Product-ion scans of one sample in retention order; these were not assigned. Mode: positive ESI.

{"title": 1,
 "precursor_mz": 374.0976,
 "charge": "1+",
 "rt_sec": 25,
 "peaks": {"75.0264": 0.05, "75.0439": 0.17, "91.0575": 0.93, "92.0563": 0.27, "92.0611": 0.08, "93.0543": 0.31, "94.0572": 0.05, "114.0737": 0.05, "269.9780": 0.05, "270.9752": 0.14, "271.9756": 0.22, "285.0086": 0.06, "286.0104": 0.29, "287.0074": 0.50, "288.0075": 0.89, "300.0638": 0.04, "301.0638": 0.04, "302.0583": 0.14, "305.0188": 0.07, "306.0194": 0.16, "328.2730": 0.03, "356.0707": 0.04, "357.0674": 0.04, "358.0684": 1.00}}

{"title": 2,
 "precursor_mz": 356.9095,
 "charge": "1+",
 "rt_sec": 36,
 "peaks": {"90.9768": 0.95, "220.9349": 1.00, "288.9224": 0.36}}

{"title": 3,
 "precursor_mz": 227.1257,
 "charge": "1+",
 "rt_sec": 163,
 "peaks": {"83.0859": 0.01, "90.9767": 0.02, "100.1122": 0.22, "209.1653": 0.07, "227.1257": 1.00}}

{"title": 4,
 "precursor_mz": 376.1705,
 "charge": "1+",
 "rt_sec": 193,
 "peaks": {"85.0651": 0.02, "103.9270": 0.01, "147.0031": 0.02, "160.0353": 0.07, "174.9979": 0.18, "204.0244": 0.04, "235.1586": 0.01, "266.1717": 0.01, "326.1352": 0.08, "330.1672": 0.02, "332.1811": 0.03, "344.1393": 0.05, "358.1610": 0.36, "376.1710": 1.00}}

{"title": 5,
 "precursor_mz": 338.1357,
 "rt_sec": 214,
 "peaks": {"93.0701": 0.04, "107.0856": 0.04, "140.0020": 0.19, "158.0127": 0.15, "167.9967": 0.04, "186.0076": 0.31, "204.0183": 1.00, "222.0288": 0.33, "227.0348": 0.03, "276.1271": 0.03, "292.1223": 0.30, "310.1328": 0.05, "320.1182": 0.13}}

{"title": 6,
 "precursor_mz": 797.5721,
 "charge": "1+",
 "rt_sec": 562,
 "peaks": {"233.0574": 0.04, "376.2600": 1.00, "377.2634": 0.79, "421.3174": 0.20, "422.3200": 0.16}}

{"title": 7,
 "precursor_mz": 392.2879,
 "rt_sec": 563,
 "peaks": {"80.9481": 0.04, "149.0236": 1.00, "150.0269": 0.42, "167.0340": 0.07, "168.0375": 0.03, "308.1990": 0.14, "374.2443": 0.11, "376.2598": 0.49}}

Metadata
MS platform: Q Exactive
Study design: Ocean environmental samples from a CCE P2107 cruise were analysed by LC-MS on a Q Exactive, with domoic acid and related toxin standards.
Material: 7'-OH-L-NGG
Run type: standard
Method: Q Exactive
Data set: 220420 CCEP2107JA EnvMetabOrbi
Tags: Ocean
